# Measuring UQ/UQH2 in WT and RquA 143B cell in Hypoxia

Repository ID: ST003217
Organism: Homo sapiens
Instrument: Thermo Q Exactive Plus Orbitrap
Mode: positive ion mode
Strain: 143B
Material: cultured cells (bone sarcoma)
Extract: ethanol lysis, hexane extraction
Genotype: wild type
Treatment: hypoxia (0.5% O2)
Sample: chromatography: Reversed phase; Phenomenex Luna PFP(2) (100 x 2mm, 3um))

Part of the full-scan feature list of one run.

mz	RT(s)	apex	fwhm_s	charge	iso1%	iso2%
694.573	144	4.7e4	1	-	-	-
633.638	144	6.4e4	14	-	-	-
791.620	144	7.9e4	1	-	-	-
606.449	144	4.8e4	19	1	39	-
802.666	144	6.4e4	7	-	-	-
786.484	145	6.7e4	3	-	-	-
801.629	145	1.5e5	2	-	-	-
765.596	145	5.8e4	4	-	-	-
842.722	145	5.2e4	3	-	-	-
786.299	145	4.8e4	2	-	-	-
731.554	145	1.5e5	10	-	-	-
760.358	145	1.5e5	8	-	-	-
750.545	145	4.8e4	1	-	-	-
791.609	146	6.6e4	2	-	-	-
746.327	146	6.6e4	2	1	54	-
863.634	146	3.9e4	6	-	-	-
761.481	146	1.1e5	2	-	-	-
720.855	146	3.8e4	4	-	-	-
604.523	146	1.2e5	4	-	-	-
801.640	147	1.3e5	3	-	-	-
696.541	147	3.8e4	5	-	-	-
628.527	147	5.6e4	8	-	-	-
860.494	147	5.3e4	2	-	-	-
842.711	147	4.2e4	2	-	-	-
760.809	147	6.3e4	1	-	-	-
791.622	148	7.1e4	1	-	-	-
715.547	148	5.7e4	7	-	-	-
613.615	148	1.7e5	1	-	-	-
750.544	149	5.8e4	1	-	-	-
826.638	149	6.3e4	2	-	-	-
801.624	149	1.3e5	1	-	-	-
705.568	149	9.1e4	1	-	-	-
829.556	149	5.2e4	15	-	-	-
781.567	149	8.1e4	4	-	-	-
741.547	149	4.8e4	12	-	-	-
863.628	149	4.0e4	2	-	-	-
604.610	150	5.5e4	23	-	-	-
604.538	150	9.5e4	2	-	-	-
628.538	150	4.6e4	6	-	-	-
705.577	150	9.1e4	3	-	-	-
805.554	150	4.8e4	6	-	-	-
830.561	150	4.4e4	1	-	-	-
679.513	150	3.9e4	8	-	-	-
802.664	151	7.1e4	1	-	-	-
860.623	151	4.2e4	5	-	-	-
801.640	151	1.4e5	3	-	-	-
750.541	151	4.6e4	1	-	-	-
678.511	151	8.6e4	2	-	-	-
694.562	151	4.9e4	14	-	-	-
863.632	151	4.8e4	2	-	-	-
628.619	151	5.7e4	1	-	-	-
618.622	151	4.9e4	1	-	-	-
849.655	151	5.0e4	12	-	-	-
647.455	151	4.4e4	1	-	-	-
856.577	152	4.3e4	3	-	-	-
740.551	152	1.4e5	9	-	-	-
818.601	152	1.2e5	14	-	-	-
835.603	152	9.1e4	20	-	-	-
781.567	152	8.3e4	3	-	-	-
750.551	152	5.5e4	3	-	-	-
761.875	152	5.0e4	34	-	-	-
854.565	152	1.0e5	7	1	61	-
830.566	152	7.1e4	12	-	-	-
628.537	152	5.7e4	23	-	-	-
760.875	152	1.1e5	11	-	-	-
802.663	152	7.0e4	2	-	-	-
741.560	152	6.9e4	3	-	-	-
746.886	152	6.9e4	6	-	-	-
856.589	152	5.3e4	2	-	-	-
720.854	152	3.8e4	5	-	-	-
791.618	152	8.5e4	4	-	-	-
826.634	152	4.4e4	3	-	-	-
697.523	152	7.8e4	8	1	38	-
828.552	153	1.3e5	8	1	46	-
844.621	153	4.9e4	2	-	-	-
747.887	153	3.9e4	8	-	-	-
801.628	153	1.4e5	2	-	-	-
819.606	153	8.0e4	9	-	-	-
805.549	153	6.1e4	5	-	-	-
741.555	153	5.3e4	2	-	-	-
848.667	153	9.8e4	58	-	-	-
678.507	153	9.2e4	2	-	-	-
724.517	153	8.1e4	16	-	-	-
842.714	153	6.3e4	15	-	-	-
829.556	153	6.8e4	3	-	-	-
860.501	153	3.9e4	1	-	-	-
850.542	153	3.9e4	1	-	-	-
731.558	154	1.4e5	5	-	-	-
760.813	154	6.4e4	1	-	-	-
717.567	154	6.3e4	4	-	-	-
765.609	154	6.0e4	1	-	-	-
801.641	154	1.4e5	4	-	-	-
717.557	154	6.6e4	2	-	-	-
678.523	155	7.8e4	5	-	-	-
706.796	155	4.0e4	1	-	-	-
846.643	155	4.5e4	1	-	-	-
750.554	155	6.3e4	2	-	-	-
760.358	155	1.0e5	4	-	-	-
765.601	156	5.8e4	2	-	-	-
791.617	156	8.1e4	1	-	-	-
781.564	156	7.1e4	2	-	-	-
844.639	156	7.9e4	1	-	-	-
765.591	157	4.7e4	1	-	-	-
717.559	157	5.3e4	2	-	-	-
750.545	157	5.5e4	3	-	-	-
845.619	157	4.0e4	1	-	-	-
865.651	157	7.5e4	25	-	-	-
678.515	157	7.0e4	1	-	-	-
705.590	157	9.4e4	2	-	-	-
854.578	157	6.4e4	1	-	-	-
741.549	157	4.8e4	12	-	-	-
801.668	157	1.3e5	1	-	-	-
825.659	157	8.8e4	1	1	71	-
835.610	157	6.8e4	3	-	-	-
884.604	158	5.3e4	4	-	-	-
761.360	158	5.9e4	11	-	-	-
604.522	158	9.6e4	7	-	-	-
765.599	158	5.2e4	1	-	-	-
826.637	158	5.6e4	3	-	-	-
829.559	158	4.2e4	5	-	-	-
740.545	158	8.8e4	2	-	-	-
678.528	158	6.6e4	0	-	-	-
844.614	158	6.3e4	2	-	-	-
761.038	158	3.9e4	28	-	-	-
760.811	159	6.3e4	3	-	-	-
801.664	159	1.2e5	1	1	54	-
654.539	159	4.7e4	4	1	64	-
860.511	159	4.5e4	13	-	-	-
889.575	159	3.8e4	4	-	-	-
760.874	159	1.0e5	18	-	-	-
672.542	159	8.4e4	5	1	48	-
781.566	159	7.4e4	3	-	-	-
610.591	160	8.7e4	1	-	-	-
600.608	160	6.8e4	2	-	-	-
694.557	160	4.1e4	2	-	-	-
731.560	160	1.3e5	7	-	-	-
746.886	160	5.9e4	4	-	-	-
750.551	160	5.4e4	1	-	-	-
724.522	160	8.8e4	6	1	60	-
828.694	161	4.1e4	36	-	-	-
765.594	161	5.2e4	2	-	-	-
844.539	161	3.8e4	1	-	-	-
865.660	161	5.0e4	1	-	-	-
717.558	161	4.6e4	3	-	-	-
802.667	161	6.6e4	2	-	-	-
904.584	161	4.9e4	19	-	-	-
694.558	161	4.3e4	1	-	-	-
865.646	162	5.1e4	2	-	-	-
765.608	162	5.3e4	2	-	-	-
805.554	162	5.2e4	8	-	-	-
604.538	162	7.6e4	3	-	-	-
750.542	162	6.1e4	1	-	-	-
606.554	162	5.9e4	10	-	-	-
760.357	163	1.1e5	4	-	-	-
647.457	163	4.2e4	3	-	-	-
705.580	163	1.0e5	1	-	-	-
604.522	163	7.9e4	1	-	-	-
723.596	163	8.2e4	11	-	-	-
633.639	163	7.0e4	5	-	-	-
887.556	164	5.1e4	19	-	-	-
849.654	164	4.2e4	8	-	-	-
865.641	164	4.5e4	1	-	-	-
791.605	164	8.4e4	3	-	-	-
765.606	165	5.7e4	1	-	-	-
844.528	165	4.8e4	2	-	-	-
906.599	165	4.0e4	11	-	-	-
821.623	165	1.2e5	12	-	-	-
678.537	165	6.8e4	2	1	44	-
760.356	165	6.1e4	1	-	-	-
746.325	165	5.5e4	1	-	-	-
801.653	166	1.2e5	1	-	-	-
604.612	166	4.8e4	11	-	-	-
854.565	166	7.3e4	27	-	-	-
645.547	166	3.7e4	7	-	-	-
705.575	166	1.1e5	3	-	-	-
842.712	166	5.3e4	5	-	-	-
870.552	166	3.7e4	1	-	-	-
741.547	166	4.7e4	1	-	-	-
805.551	167	6.7e4	6	-	-	-
786.897	167	4.1e4	3	-	-	-
714.468	167	6.4e4	4	-	-	-
801.627	167	1.2e5	1	-	-	-
750.530	167	6.0e4	2	-	-	-
844.529	167	4.4e4	3	-	-	-
846.637	167	3.9e4	1	-	-	-
604.523	168	7.9e4	1	-	-	-
826.636	168	6.2e4	8	-	-	-
706.746	168	4.6e4	5	-	-	-
802.664	168	7.1e4	4	-	-	-
611.542	168	4.5e4	7	-	-	-
835.604	168	7.4e4	2	-	-	-
731.564	168	1.1e5	14	-	-	-
678.543	168	8.6e4	3	-	-	-
801.667	168	1.4e5	1	-	-	-
781.569	168	7.7e4	2	-	-	-
760.809	168	7.5e4	3	-	-	-
865.643	168	7.5e4	3	-	-	-
750.555	169	6.0e4	2	-	-	-
717.561	169	5.8e4	4	-	-	-
844.540	169	4.2e4	1	-	-	-
746.886	169	6.1e4	10	-	-	-
835.602	169	7.2e4	1	-	-	-
741.547	169	4.8e4	2	-	-	-
849.658	169	4.7e4	1	-	-	-
740.553	169	1.0e5	34	-	-	-
791.604	169	9.1e4	3	-	-	-
825.667	169	9.1e4	49	-	-	-
760.356	169	7.5e4	4	-	-	-
765.593	169	4.2e4	1	-	-	-
724.526	170	9.6e4	19	-	-	-
858.598	170	4.9e4	31	-	-	-
860.511	170	4.6e4	5	-	-	-
647.455	170	6.0e4	1	-	-	-
606.540	170	6.5e4	2	-	-	-
732.826	170	4.1e4	2	-	-	-
842.712	170	5.0e4	2	-	-	-
906.594	171	4.4e4	4	-	-	-
786.897	171	3.8e4	1	-	-	-
882.601	171	3.8e4	8	-	-	-
613.621	171	7.2e4	1	-	-	-
705.590	171	1.1e5	8	-	-	-
805.549	171	6.3e4	10	-	-	-
865.654	171	1.0e5	9	-	-	-
760.356	171	6.8e4	3	-	-	-
698.555	172	5.7e4	7	-	-	-
760.215	172	4.3e4	2	-	-	-
604.523	172	8.1e4	1	-	-	-
827.703	172	7.2e4	13	-	-	-
633.638	172	6.1e4	12	-	-	-
732.825	172	4.1e4	1	-	-	-
801.667	172	1.2e5	1	-	-	-
723.533	172	4.9e4	1	-	-	-
791.611	172	8.5e4	1	-	-	-
765.595	172	6.2e4	3	-	-	-
842.712	172	5.2e4	3	-	-	-
611.541	172	4.3e4	5	-	-	-
802.666	173	7.6e4	3	-	-	-
706.745	173	3.9e4	2	-	-	-
906.594	173	3.9e4	5	-	-	-
760.809	173	5.5e4	1	-	-	-
726.543	173	6.2e4	12	1	45	-
860.505	173	5.3e4	2	-	-	-
629.547	174	1.1e5	49	-	-	-
705.578	174	1.1e5	1	-	-	-
846.632	174	3.9e4	2	-	-	-
723.616	174	6.2e4	1	-	-	-
710.552	174	4.3e4	17	-	-	-
862.646	174	7.7e4	10	-	-	-
828.554	174	5.0e4	17	-	-	-
801.668	175	1.2e5	4	1	57	-
746.885	175	5.6e4	7	-	-	-
793.564	175	9.3e4	1	-	-	-
750.546	175	5.6e4	3	-	-	-
705.584	175	1.1e5	1	-	-	-
723.616	175	7.3e4	2	-	-	-
844.540	175	4.2e4	5	-	-	-
860.511	175	3.9e4	1	-	-	-
860.500	175	5.6e4	1	-	-	-
751.552	175	4.9e4	11	-	-	-
761.874	176	4.0e4	2	-	-	-
835.600	176	7.0e4	6	-	-	-
760.810	176	6.6e4	3	-	-	-
760.214	176	4.5e4	4	-	-	-
717.568	176	6.4e4	8	-	-	-
805.560	176	4.4e4	2	-	-	-
860.509	176	4.4e4	2	-	-	-
760.874	177	9.4e4	3	-	-	-
723.597	177	8.0e4	1	-	-	-
786.898	177	3.8e4	2	-	-	-
705.586	177	1.2e5	2	-	-	-
741.552	177	5.1e4	12	-	-	-
628.536	177	5.0e4	11	-	-	-
791.601	177	1.0e5	4	-	-	-
802.664	177	6.9e4	2	-	-	-
826.634	177	5.4e4	4	-	-	-
863.642	177	3.9e4	1	-	-	-
723.615	177	7.7e4	1	-	-	-
604.538	177	6.8e4	6	-	-	-
889.568	177	3.9e4	4	-	-	-
781.576	178	7.7e4	1	-	-	-
679.554	178	6.1e4	8	-	-	-
835.608	178	6.3e4	1	-	-	-
760.809	178	5.7e4	2	-	-	-
717.560	179	5.0e4	1	-	-	-
760.217	179	4.1e4	2	-	-	-
802.667	179	7.6e4	1	-	-	-
793.574	179	1.0e5	9	-	-	-
765.597	179	4.9e4	5	-	-	-
604.615	179	4.5e4	5	-	-	-
737.576	179	8.4e4	7	-	-	-
604.523	179	8.0e4	4	-	-	-
606.542	179	7.8e4	12	-	-	-
828.560	179	3.8e4	2	-	-	-
801.668	179	1.2e5	2	-	-	-
827.688	179	6.5e4	1	-	-	-
844.536	179	4.8e4	3	-	-	-
738.533	179	4.0e4	1	-	-	-
664.530	180	4.5e4	1	-	-	-
604.537	180	6.0e4	2	-	-	-
826.645	180	5.7e4	0	-	-	-
664.545	180	5.5e4	1	-	-	-
849.654	180	4.5e4	14	-	-	-
846.635	180	4.9e4	3	-	-	-
647.457	180	8.5e4	1	-	-	-
835.609	181	7.0e4	2	-	-	-
801.648	181	9.8e4	1	-	-	-
827.689	181	5.0e4	2	-	-	-
862.628	181	4.9e4	1	-	-	-
631.622	181	5.6e4	2	-	-	-
750.552	181	5.0e4	4	-	-	-
827.703	181	6.0e4	2	-	-	-
760.216	181	4.5e4	2	-	-	-
860.512	181	4.4e4	2	-	-	-
613.616	181	1.2e5	1	-	-	-
781.574	182	8.2e4	2	-	-	-
631.621	182	5.6e4	2	-	-	-
751.549	182	4.6e4	2	-	-	-
835.599	182	7.5e4	1	-	-	-
613.620	182	7.2e4	1	-	-	-
865.638	182	4.7e4	1	-	-	-
827.702	182	6.2e4	1	-	-	-
750.542	183	5.7e4	2	-	-	-
761.300	183	4.9e4	5	-	-	-
664.530	183	5.1e4	19	-	-	-
613.612	183	4.5e4	1	-	-	-
826.634	183	5.8e4	4	-	-	-
858.600	183	5.7e4	12	-	-	-
604.537	183	5.3e4	2	-	-	-
889.569	183	3.9e4	1	-	-	-
724.528	183	6.8e4	13	-	-	-
860.501	183	5.6e4	3	-	-	-
805.553	183	7.7e4	7	-	-	-
801.669	183	1.2e5	12	-	-	-
706.745	183	5.6e4	9	-	-	-
732.773	183	5.5e4	8	-	-	-
679.551	183	5.0e4	12	-	-	-
827.688	184	5.0e4	2	-	-	-
882.602	184	4.1e4	8	-	-	-
741.554	184	5.1e4	7	-	-	-
706.795	184	7.4e4	46	-	-	-
766.045	184	4.0e4	3	-	-	-
831.567	184	4.3e4	10	-	-	-
604.523	184	6.0e4	1	-	-	-
604.613	184	4.3e4	7	-	-	-
827.706	185	6.7e4	1	-	-	-
865.656	185	6.1e4	3	-	-	-
835.641	185	5.9e4	3	-	-	-
826.651	185	5.5e4	1	-	-	-
746.885	185	5.4e4	3	-	-	-
793.581	185	1.0e5	1	-	-	-
791.597	185	1.1e5	1	-	-	-
786.484	185	7.8e4	3	-	-	-
733.452	185	7.3e4	3	-	-	-
827.689	185	5.0e4	1	-	-	-
765.597	185	5.1e4	2	-	-	-
746.327	186	6.0e4	3	-	-	-
750.555	186	5.9e4	2	-	-	-
786.299	186	5.1e4	2	-	-	-
713.630	186	4.6e4	1	-	-	-
706.283	186	8.7e4	58	-	-	-
862.646	186	6.6e4	2	-	-	-
846.635	186	4.5e4	8	-	-	-
715.685	186	6.1e4	3	-	-	-
760.469	186	1.8e5	1	-	-	-
714.677	186	1.3e5	3	-	-	-
706.334	186	8.3e4	31	-	-	-
604.537	186	6.3e4	5	-	-	-
826.635	187	6.3e4	3	-	-	-
733.296	187	4.0e4	3	-	-	-
713.630	187	5.1e4	2	-	-	-
760.218	187	4.5e4	5	-	-	-
734.455	187	3.9e4	3	-	-	-
791.610	187	1.2e5	2	-	-	-
631.631	187	8.9e4	7	-	-	-
865.641	187	5.7e4	2	-	-	-
761.480	187	8.6e4	2	-	-	-
849.653	187	4.8e4	3	-	-	-
761.301	188	5.9e4	6	-	-	-
863.641	188	3.8e4	1	-	-	-
827.688	188	4.9e4	3	1	84	-
804.554	188	1.3e5	39	-	-	-
862.629	188	4.6e4	1	-	-	-
711.546	188	4.1e4	15	-	-	-
737.562	188	7.2e4	2	-	-	-
613.612	189	4.3e4	1	-	-	-
821.619	189	1.3e5	18	-	-	-
633.636	189	5.2e4	22	-	-	-
887.563	189	4.0e4	1	-	-	-
791.604	189	1.3e5	1	-	-	-
862.644	189	6.5e4	1	-	-	-
746.885	189	4.7e4	2	-	-	-
760.875	189	8.6e4	1	-	-	-
860.506	189	4.5e4	1	-	-	-
826.633	189	5.4e4	2	-	-	-
865.641	189	5.3e4	2	-	-	-
686.556	190	4.4e4	4	-	-	-
604.524	190	6.9e4	2	-	-	-
802.666	190	6.8e4	1	-	-	-
849.656	190	5.6e4	11	-	-	-
805.548	190	7.7e4	8	-	-	-
